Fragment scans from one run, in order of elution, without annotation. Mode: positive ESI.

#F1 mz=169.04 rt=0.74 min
  98.0354 / 12
  99.0196 / 4
  110.0841 / 7
  119.0180 / 9
  123.0916 / 16
  126.0298 / 67
  127.0585 / 4
  128.0234 / 10
  139.0583 / 11
  141.0406 / 100
  144.0403 / 6
  151.0860 / 7
  152.0089 / 28
  152.0704 / 8

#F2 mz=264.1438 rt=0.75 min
  86.0969 / 4
  132.0768 / 3
  138.0549 / 4
  182.1176 / 5
  200.1279 / 41
  218.1385 / 24
  228.1228 / 49
  246.1333 / 100
  264.1440 / 8

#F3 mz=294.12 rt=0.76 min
  86.0969 / 4
  132.1019 / 9
  144.1017 / 5
  210.1122 / 19
  230.1384 / 24
  248.1489 / 12
  258.1333 / 41
  276.1438 / 100

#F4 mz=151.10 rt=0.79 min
  89.0602 / 100
  100.0247 / 11
  105.0035 / 6
  107.0705 / 3
  110.0083 / 4
  118.0349 / 4
  128.0191 / 31
  146.0294 / 6
  151.0964 / 3

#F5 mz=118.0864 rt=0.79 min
  90.0917 / 35
  100.0760 / 36
  118.0863 / 100

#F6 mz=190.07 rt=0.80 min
  84.0813 / 3
  87.1002 / 4
  90.0554 / 41
  98.0604 / 6
  99.0443 / 9
  100.0396 / 7
  101.0236 / 45
  102.0553 / 6
  117.0548 / 13
  126.0550 / 100
  130.0499 / 12
  130.0863 / 7
  144.0654 / 18
  144.1018 / 19
  146.0445 / 3
  154.0496 / 5
  172.0602 / 35
  172.0961 / 6
  190.0713 / 4

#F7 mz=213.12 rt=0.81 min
  110.0717 / 4
  116.0707 / 23
  153.1021 / 10
  158.9765 / 2
  169.0970 / 5
  195.0758 / 5
  195.1123 / 4
  196.0963 / 1
  213.1231 / 100

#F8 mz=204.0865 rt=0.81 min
  84.0449 / 13
  85.0289 / 22
  96.0447 / 5
  98.0604 / 11
  99.0443 / 4
  117.0548 / 6
  126.0550 / 52
  138.0548 / 100
  144.0654 / 33
  145.0493 / 7
  158.1174 / 7
  168.0653 / 21
  186.0758 / 16
  204.0864 / 12

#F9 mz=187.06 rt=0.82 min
  116.0707 / 100
  139.0584 / 5
  187.0575 / 35

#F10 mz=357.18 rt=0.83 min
  88.0397 / 3
  126.0548 / 3
  144.0652 / 5
  168.0276 / 3
  169.0354 / 49
  173.0919 / 100
  189.0864 / 6
  217.0806 / 3
  241.1287 / 4
  257.1421 / 7
  271.1400 / 4
  319.6647 / 5

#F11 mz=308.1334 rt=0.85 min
  86.0968 / 8
  132.1020 / 6
  216.0496 / 3
  226.1066 / 9
  234.0598 / 4
  244.1174 / 39
  262.1280 / 49
  272.1123 / 64
  290.1229 / 100
  308.1334 / 71

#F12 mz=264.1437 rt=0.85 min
  86.0970 / 3
  132.0766 / 10
  182.1174 / 4
  200.1278 / 36
  218.1384 / 21
  228.1227 / 44
  246.1332 / 100
  264.1434 / 5

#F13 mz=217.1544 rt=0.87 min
  84.0811 / 4
  116.0708 / 100
  118.0753 / 4
  118.0863 / 35
  129.1023 / 7
  171.1489 / 21
  199.1077 / 11
  217.1533 / 62

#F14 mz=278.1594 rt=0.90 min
  86.0969 / 3
  145.0732 / 5
  214.1435 / 34
  232.1541 / 18
  242.1383 / 44
  260.1489 / 100
  278.1595 / 4

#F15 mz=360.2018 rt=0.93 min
  89.0601 / 15
  120.0809 / 33
  133.0859 / 11
  166.0861 / 94
  177.1116 / 4
  195.1225 / 100

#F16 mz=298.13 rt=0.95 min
  120.0809 / 9
  132.0808 / 4
  152.0567 / 4
  166.0861 / 4
  178.0860 / 4
  198.0916 / 4
  216.1015 / 7
  234.1121 / 37
  244.0966 / 5
  252.1228 / 11
  262.1069 / 54
  280.1174 / 100
  298.1277 / 9

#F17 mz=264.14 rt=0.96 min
  120.0657 / 7
  132.0764 / 16
  138.0549 / 4
  176.1181 / 12
  182.1175 / 3
  200.1278 / 34
  218.1384 / 22
  228.1226 / 42
  246.1332 / 100
  264.1440 / 4

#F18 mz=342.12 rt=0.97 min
  120.0809 / 13
  130.0647 / 4
  166.0862 / 7
  167.0894 / 4
  178.0856 / 3
  260.0911 / 6
  278.1018 / 31
  296.1125 / 26
  306.0959 / 51
  324.1070 / 100
  342.1165 / 44

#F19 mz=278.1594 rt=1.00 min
  86.0970 / 3
  145.0731 / 5
  214.1434 / 29
  232.1539 / 16
  242.1382 / 42
  260.1488 / 100
  278.1593 / 3

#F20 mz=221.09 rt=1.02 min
  130.0651 / 8
  132.0441 / 3
  157.0757 / 4
  158.0599 / 14
  175.0864 / 100
  204.0655 / 4
  221.0917 / 40

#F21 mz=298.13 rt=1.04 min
  120.0808 / 8
  166.0860 / 4
  198.0911 / 4
  216.1015 / 5
  234.1120 / 35
  244.0969 / 3
  252.1226 / 9
  262.1069 / 52
  280.1173 / 100
  298.1278 / 7

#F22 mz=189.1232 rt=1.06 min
  75.0559 / 9
  86.0969 / 80
  132.1019 / 91
  143.1178 / 100
  189.1232 / 9

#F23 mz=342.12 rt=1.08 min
  120.0809 / 11
  130.0651 / 3
  166.0860 / 5
  260.0913 / 6
  278.1019 / 31
  296.1122 / 25
  306.0964 / 56
  324.1071 / 100
  342.1171 / 46

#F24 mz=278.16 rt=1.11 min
  86.0968 / 4
  145.0730 / 5
  214.1435 / 29
  232.1539 / 15
  242.1383 / 42
  260.1489 / 100
  278.1588 / 3

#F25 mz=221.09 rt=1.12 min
  90.0554 / 3
  130.0651 / 8
  132.0443 / 3
  157.0759 / 4
  158.0598 / 15
  175.0864 / 100
  221.0917 / 40

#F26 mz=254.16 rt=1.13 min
  75.0444 / 3
  87.0445 / 10
  89.0601 / 4
  103.0393 / 14
  163.0963 / 52
  191.0912 / 27
  209.1016 / 100
  251.2985 / 3
  254.1605 / 26

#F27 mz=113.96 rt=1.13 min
  79.0548 / 6
  90.9481 / 100
  96.0812 / 5
  108.9585 / 20
  113.9638 / 31

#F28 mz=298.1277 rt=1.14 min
  120.0809 / 11
  131.0585 / 3
  136.0616 / 5
  166.0862 / 5
  198.0919 / 3
  216.1028 / 4
  234.1122 / 35
  244.0971 / 3
  252.1227 / 9
  253.1280 / 7
  262.1071 / 49
  280.1174 / 100
  298.1287 / 8

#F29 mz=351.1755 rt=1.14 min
  140.0706 / 3
  150.0546 / 10
  189.1228 / 7
  221.1278 / 10
  267.1334 / 100
  297.1438 / 11
  315.1544 / 46
  333.1640 / 10
  351.1706 / 5

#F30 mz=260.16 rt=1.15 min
  83.0608 / 10
  84.0448 / 9
  84.0812 / 17
  86.0968 / 15
  101.0712 / 5
  129.0658 / 3
  129.1020 / 8
  132.1018 / 23
  143.1177 / 14
  145.0729 / 5
  147.1125 / 5
  171.1126 / 6
  196.1458 / 5
  197.1282 / 42
  214.1431 / 20
  225.1232 / 5
  232.1538 / 6
  242.1506 / 100
  243.1335 / 60
  243.1691 / 6

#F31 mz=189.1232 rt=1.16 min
  86.0969 / 81
  132.1019 / 100
  143.1178 / 85
  171.1126 / 3
  189.1232 / 9

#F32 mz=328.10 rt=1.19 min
  120.0808 / 5
  132.0805 / 4
  166.0860 / 12
  178.0860 / 7
  244.0964 / 19
  250.0681 / 5
  264.1225 / 16
  282.1328 / 4
  292.1173 / 32
  310.1277 / 100
  328.0989 / 22

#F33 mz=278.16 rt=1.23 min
  86.0970 / 6
  132.1017 / 3
  145.0726 / 6
  214.1434 / 31
  232.1538 / 17
  242.1382 / 36
  260.1487 / 100

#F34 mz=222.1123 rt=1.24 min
  126.0550 / 9
  138.0548 / 17
  144.0654 / 4
  158.0962 / 7
  168.0652 / 6
  176.0723 / 6
  176.1067 / 100
  186.0755 / 5
  204.0861 / 5
  222.1120 / 12

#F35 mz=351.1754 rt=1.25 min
  150.0551 / 8
  189.1231 / 8
  221.1277 / 7
  267.1335 / 100
  297.1436 / 10
  315.1541 / 40
  333.1651 / 6

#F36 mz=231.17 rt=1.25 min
  86.0969 / 100
  231.1699 / 11

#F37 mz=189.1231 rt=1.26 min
  86.0969 / 88
  132.1019 / 100
  143.1178 / 79
  189.1232 / 8

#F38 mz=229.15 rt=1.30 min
  86.0969 / 52
  116.0708 / 100

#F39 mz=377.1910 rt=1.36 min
  116.0705 / 5
  198.1121 / 3
  215.1388 / 8
  216.1229 / 10
  293.1490 / 47
  341.1703 / 100
  359.1808 / 26
  377.1913 / 42

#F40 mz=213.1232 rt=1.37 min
  83.8708 / 1
  86.0970 / 2
  88.0762 / 5
  116.0704 / 2
  123.0921 / 4
  135.0918 / 8
  137.0705 / 1
  138.8685 / 1
  139.0866 / 4
  149.1068 / 6
  151.0865 / 15
  158.9760 / 1
  167.0811 / 2
  177.1021 / 19
  185.0289 / 2
  185.1039 / 1
  195.1126 / 23
  213.1232 / 100

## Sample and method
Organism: Homo sapiens
Instrument: Q Exactive
Material: feces
Method: Q Exactive
Project: AMG SeedGrant
Tags: fecal, American gut, uk gut
